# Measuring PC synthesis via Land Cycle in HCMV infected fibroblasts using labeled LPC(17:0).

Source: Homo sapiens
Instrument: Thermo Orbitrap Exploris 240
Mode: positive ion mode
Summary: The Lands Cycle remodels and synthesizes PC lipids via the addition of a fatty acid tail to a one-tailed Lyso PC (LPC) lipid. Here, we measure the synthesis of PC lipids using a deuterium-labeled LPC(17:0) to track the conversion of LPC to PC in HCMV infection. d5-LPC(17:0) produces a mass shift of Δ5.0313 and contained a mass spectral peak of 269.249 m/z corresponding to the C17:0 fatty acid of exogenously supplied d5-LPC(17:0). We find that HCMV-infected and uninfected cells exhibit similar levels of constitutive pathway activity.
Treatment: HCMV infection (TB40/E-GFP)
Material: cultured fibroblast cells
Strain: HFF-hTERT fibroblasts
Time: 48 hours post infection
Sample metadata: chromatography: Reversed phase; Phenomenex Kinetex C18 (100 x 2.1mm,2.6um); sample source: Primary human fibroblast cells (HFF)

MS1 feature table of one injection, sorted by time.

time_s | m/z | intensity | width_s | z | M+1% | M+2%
135 | 250.1857 | 1.6e5 | 28 | - | - | -
135 | 639.1902 | 1.2e5 | 24 | - | - | -
135 | 490.3140 | 8.0e4 | 14 | - | - | -
135 | 599.4365 | 7.3e4 | 13 | - | - | -
135 | 409.0794 | 5.1e4 | 20 | - | - | -
135 | 336.2510 | 2.0e5 | 34 | 1 | 37 | -
135 | 644.1457 | 8.1e4 | 26 | - | - | -
135 | 225.0910 | 5.3e4 | 24 | - | - | -
136 | 530.1571 | 9.7e4 | 26 | - | - | -
136 | 541.0712 | 5.3e4 | 18 | - | - | -
137 | 440.3372 | 6.2e4 | 19 | - | - | -
138 | 223.0637 | 7.5e4 | 83 | - | - | -
138 | 209.1536 | 5.7e4 | 19 | - | - | -
139 | 296.2584 | 2.0e5 | 37 | - | - | -
140 | 638.1869 | 2.7e5 | 21 | - | - | -
140 | 314.2690 | 1.0e5 | 21 | - | - | -
140 | 615.0900 | 9.6e4 | 38 | - | - | -
140 | 486.2120 | 9.3e4 | 4 | - | - | -
140 | 294.2427 | 8.8e4 | 21 | - | - | -
140 | 678.2546 | 8.2e4 | 7 | - | - | -
140 | 263.2370 | 7.0e4 | 16 | - | - | -
140 | 488.1915 | 6.3e4 | 9 | - | - | -
140 | 254.2479 | 5.8e4 | 37 | - | - | -
140 | 302.3054 | 5.5e4 | 7 | - | - | -
140 | 600.1194 | 4.8e5 | 37 | 1 | 24 | -
140 | 307.2479 | 2.6e5 | 21 | 1 | 23 | -
140 | 658.0783 | 9.1e4 | 28 | - | - | -
140 | 278.8931 | 7.5e4 | 35 | - | - | -
141 | 659.0719 | 8.6e4 | 30 | - | - | -
141 | 429.0893 | 6.7e4 | 6 | - | - | -
142 | 676.5112 | 7.8e4 | 21 | - | - | -
142 | 636.1659 | 5.3e4 | 25 | - | - | -
143 | 272.1070 | 9.4e4 | 27 | - | - | -
143 | 372.2745 | 5.4e4 | 30 | - | - | -
145 | 367.2379 | 1.9e5 | 18 | - | - | -
145 | 657.0747 | 2.3e5 | 22 | - | - | -
145 | 643.1422 | 1.7e5 | 26 | - | - | -
146 | 661.0868 | 9.4e4 | 33 | - | - | -
147 | 456.3321 | 8.1e4 | 21 | 1 | 25 | -
147 | 480.3297 | 7.3e4 | 30 | - | - | -
147 | 483.3793 | 5.4e4 | 27 | - | - | -
148 | 478.3155 | 9.5e4 | 21 | - | - | -
148 | 684.0938 | 5.3e4 | 30 | - | - | -
150 | 211.1692 | 1.0e5 | 32 | - | - | -
150 | 484.2543 | 9.6e4 | 18 | 1 | 30 | -
150 | 350.8925 | 5.3e4 | 62 | - | - | -
152 | 454.3527 | 7.0e4 | 37 | - | - | -
153 | 270.2428 | 9.1e4 | 28 | - | - | -
155 | 732.5470 | 4.0e5 | 26 | 1 | 43 | 13
155 | 667.1037 | 6.6e4 | 37 | - | - | -
155 | 342.2639 | 6.3e4 | 16 | - | - | -
155 | 214.9176 | 5.9e4 | 98 | - | - | -
155 | 830.2293 | 1.1e5 | 23 | 1 | 48 | -
155 | 252.2322 | 9.1e4 | 31 | - | - | -
155 | 516.2433 | 5.5e4 | 10 | - | - | -
162 | 390.1702 | 9.3e4 | 33 | - | - | -
167 | 790.5890 | 1.5e5 | 24 | - | - | -
168 | 508.3610 | 7.2e4 | 49 | - | - | -
168 | 486.3790 | 5.7e4 | 44 | 1 | 35 | -
169 | 468.3684 | 1.8e5 | 43 | 1 | 26 | -
169 | 332.3312 | 2.4e5 | 47 | - | - | -
170 | 389.1116 | 8.2e4 | 21 | - | - | -
173 | 791.5925 | 5.6e4 | 28 | - | - | -
174 | 315.1957 | 6.6e4 | 28 | - | - | -
176 | 282.9050 | 5.7e4 | 121 | - | - | -
177 | 237.1849 | 1.7e5 | 31 | 1 | 18 | -
177 | 333.3346 | 7.7e4 | 44 | - | - | -
178 | 200.2009 | 1.1e5 | 39 | - | - | -
181 | 345.1850 | 2.3e5 | 40 | - | - | -
184 | 346.1883 | 6.8e4 | 38 | - | - | -
184 | 374.3630 | 5.3e4 | 52 | - | - | -
184 | 796.5423 | 5.2e4 | 28 | - | - | -
185 | 752.5161 | 8.4e4 | 29 | - | - | -
186 | 357.1472 | 6.5e4 | 50 | - | - | -
188 | 361.2222 | 6.7e5 | 31 | - | - | -
190 | 383.2042 | 6.2e5 | 29 | 1 | 22 | -
190 | 665.4668 | 5.4e4 | 31 | - | - | -
191 | 362.2256 | 1.5e5 | 32 | - | - | -
191 | 282.2791 | 1.1e5 | 56 | 1 | 20 | -
191 | 259.1540 | 1.9e5 | 31 | - | - | -
192 | 620.4371 | 1.6e5 | 32 | - | - | -
193 | 664.4634 | 1.3e5 | 30 | - | - | -
194 | 621.4404 | 5.8e4 | 30 | - | - | -
195 | 576.4108 | 1.5e5 | 30 | 1 | 38 | 9
197 | 371.1628 | 7.5e4 | 55 | - | - | -
199 | 532.3845 | 1.3e5 | 35 | 1 | 38 | -
199 | 468.3086 | 1.1e5 | 45 | - | - | -
202 | 462.3426 | 1.5e5 | 21 | - | - | -
202 | 399.2508 | 1.4e5 | 26 | 1 | 24 | -
202 | 708.4897 | 1.1e5 | 31 | - | - | -
202 | 488.3583 | 1.0e5 | 26 | 1 | 27 | -
209 | 400.3059 | 7.6e4 | 36 | - | - | -
209 | 444.3321 | 6.5e4 | 18 | - | - | -
212 | 356.2328 | 8.5e4 | 50 | - | - | -
213 | 791.1586 | 1.2e5 | 42 | 1 | 50 | -
215 | 786.2032 | 2.7e5 | 41 | 1 | 46 | 15
215 | 356.2796 | 6.6e4 | 38 | - | - | -
223 | 320.2560 | 1.8e5 | 36 | 1 | 20 | -
229 | 513.8427 | 2.6e5 | 4 | - | - | -
231 | 298.2741 | 5.0e5 | 35 | - | - | -
236 | 299.2774 | 1.1e5 | 34 | - | - | -
236 | 334.2508 | 8.8e4 | 47 | - | - | -
242 | 330.3368 | 5.7e4 | 51 | - | - | -
244 | 494.3242 | 3.4e5 | 42 | 1 | 32 | -
244 | 404.2361 | 6.2e4 | 21 | - | - | -
246 | 329.1596 | 9.0e4 | 23 | 1 | 19 | -
246 | 403.2328 | 2.4e5 | 23 | - | - | -
246 | 425.2147 | 2.3e5 | 22 | 1 | 22 | -
246 | 263.2369 | 2.1e5 | 37 | - | - | -
246 | 399.3947 | 1.3e5 | 19 | - | - | -
246 | 504.3532 | 7.3e4 | 21 | 1 | 37 | -
249 | 522.3192 | 6.6e4 | 21 | - | - | -
251 | 978.2452 | 1.9e5 | 16 | 1 | 56 | -
251 | 983.2004 | 8.0e4 | 18 | 1 | 65 | -
252 | 545.3433 | 7.2e4 | 23 | - | - | -
254 | 451.3895 | 5.6e4 | 21 | - | - | -
254 | 568.3399 | 8.4e4 | 16 | - | - | -
256 | 361.2739 | 1.5e5 | 25 | 1 | 32 | -
256 | 482.3241 | 9.4e4 | 27 | - | - | -
256 | 502.2929 | 5.1e5 | 26 | 1 | 28 | 7
256 | 570.2568 | 7.0e4 | 18 | - | - | -
256 | 274.2740 | 6.0e4 | 50 | - | - | -
257 | 526.2930 | 3.4e5 | 26 | 1 | 30 | -
257 | 548.2750 | 1.2e5 | 26 | 1 | 36 | -
257 | 1170.2868 | 1.1e5 | 15 | 1 | 77 | 33
258 | 524.2747 | 2.4e5 | 24 | 1 | 31 | -
258 | 385.2739 | 9.5e4 | 25 | - | - | -
258 | 339.2894 | 6.6e4 | 16 | 1 | 30 | -
259 | 546.2568 | 1.2e5 | 26 | - | - | -
259 | 312.1829 | 5.9e4 | 17 | - | - | -
259 | 555.2913 | 5.4e4 | 20 | - | - | -
260 | 520.3400 | 1.3e5 | 22 | - | - | -
260 | 508.3397 | 9.6e4 | 22 | - | - | -
260 | 332.2352 | 9.5e4 | 19 | - | - | -
260 | 385.1785 | 7.6e4 | 27 | - | - | -
260 | 644.4945 | 5.3e4 | 10 | - | - | -
261 | 572.3348 | 1.8e5 | 18 | - | - | -
261 | 360.3626 | 1.3e5 | 19 | - | - | -
261 | 372.1593 | 1.3e5 | 16 | - | - | -
262 | 229.2355 | 2.2e5 | 19 | 1 | 12 | -
262 | 390.1701 | 8.1e4 | 15 | - | - | -
262 | 253.2526 | 7.6e4 | 23 | - | - | -
262 | 529.3118 | 7.3e4 | 20 | - | - | -
262 | 596.3349 | 6.3e4 | 18 | - | - | -
263 | 313.2738 | 1.8e5 | 26 | 1 | 26 | -
263 | 299.2580 | 1.3e5 | 20 | 1 | 18 | -
263 | 273.0910 | 1.2e5 | 18 | - | - | -
263 | 554.2881 | 1.4e5 | 18 | - | - | -
263 | 265.2525 | 1.1e5 | 20 | - | - | -
264 | 311.1794 | 2.0e5 | 19 | - | - | -
264 | 323.2556 | 9.2e4 | 25 | - | - | -
266 | 552.2698 | 1.1e5 | 18 | - | - | -
266 | 576.2697 | 5.8e4 | 14 | - | - | -
266 | 573.3383 | 5.7e4 | 14 | - | - | -
266 | 530.2877 | 2.8e5 | 17 | 1 | 29 | -
268 | 389.2688 | 6.0e4 | 16 | - | - | -
268 | 574.2516 | 7.9e4 | 16 | - | - | -
268 | 570.3556 | 7.4e4 | 13 | - | - | -
268 | 250.2142 | 6.8e4 | 16 | - | - | -
268 | 221.1172 | 5.9e4 | 57 | - | - | -
269 | 346.3316 | 7.6e4 | 18 | - | - | -
269 | 550.2907 | 9.0e4 | 18 | 1 | 55 | -
270 | 528.3087 | 2.4e5 | 17 | - | - | -
270 | 502.3525 | 1.3e5 | 13 | 1 | 34 | -
270 | 512.4156 | 8.2e4 | 13 | - | - | -
270 | 556.4420 | 7.8e4 | 14 | - | - | -
270 | 706.4526 | 5.8e4 | 10 | - | - | -
271 | 454.2929 | 1.6e5 | 14 | 1 | 27 | -
271 | 337.1563 | 9.6e4 | 13 | - | - | -
271 | 416.2949 | 9.3e4 | 8 | 1 | 42 | -
271 | 387.2894 | 9.1e4 | 18 | 1 | 31 | -
271 | 600.4680 | 6.7e4 | 14 | - | - | -
271 | 520.3632 | 6.6e4 | 9 | 1 | 40 | -
271 | 649.4269 | 6.3e4 | 21 | - | - | -
272 | 285.2424 | 9.8e4 | 14 | - | - | -
273 | 402.3943 | 2.4e5 | 15 | 1 | 31 | -
273 | 476.2748 | 9.8e4 | 14 | - | - | -
273 | 446.4204 | 9.4e4 | 16 | 1 | 33 | -
273 | 598.3503 | 6.3e4 | 13 | 1 | 37 | -
273 | 528.4104 | 6.0e4 | 30 | - | - | -
273 | 518.3217 | 3.2e5 | 14 | - | - | -
273 | 325.2350 | 1.4e5 | 14 | - | - | -
273 | 468.3895 | 7.7e4 | 13 | - | - | -
273 | 381.3477 | 6.8e4 | 12 | - | - | -
273 | 525.3381 | 6.6e4 | 12 | - | - | -
274 | 608.3924 | 2.0e5 | 14 | - | - | -
274 | 363.2894 | 1.4e5 | 13 | - | - | -
274 | 524.4309 | 1.4e5 | 13 | - | - | -
274 | 594.3767 | 1.1e5 | 15 | - | - | -
274 | 547.3586 | 8.4e4 | 15 | - | - | -
274 | 1362.3314 | 6.4e4 | 14 | - | - | -
274 | 564.4235 | 5.5e4 | 10 | - | - | -
276 | 504.3086 | 3.2e5 | 14 | - | - | -
276 | 281.2475 | 1.3e5 | 18 | - | - | -
276 | 365.1934 | 1.2e5 | 10 | 1 | 32 | -
276 | 546.3555 | 2.9e5 | 16 | - | - | -
276 | 648.4236 | 1.8e5 | 20 | - | - | -
276 | 343.2115 | 1.6e5 | 11 | - | - | -
276 | 444.3320 | 1.2e5 | 11 | 1 | 29 | -
276 | 269.1383 | 8.9e4 | 9 | - | - | -
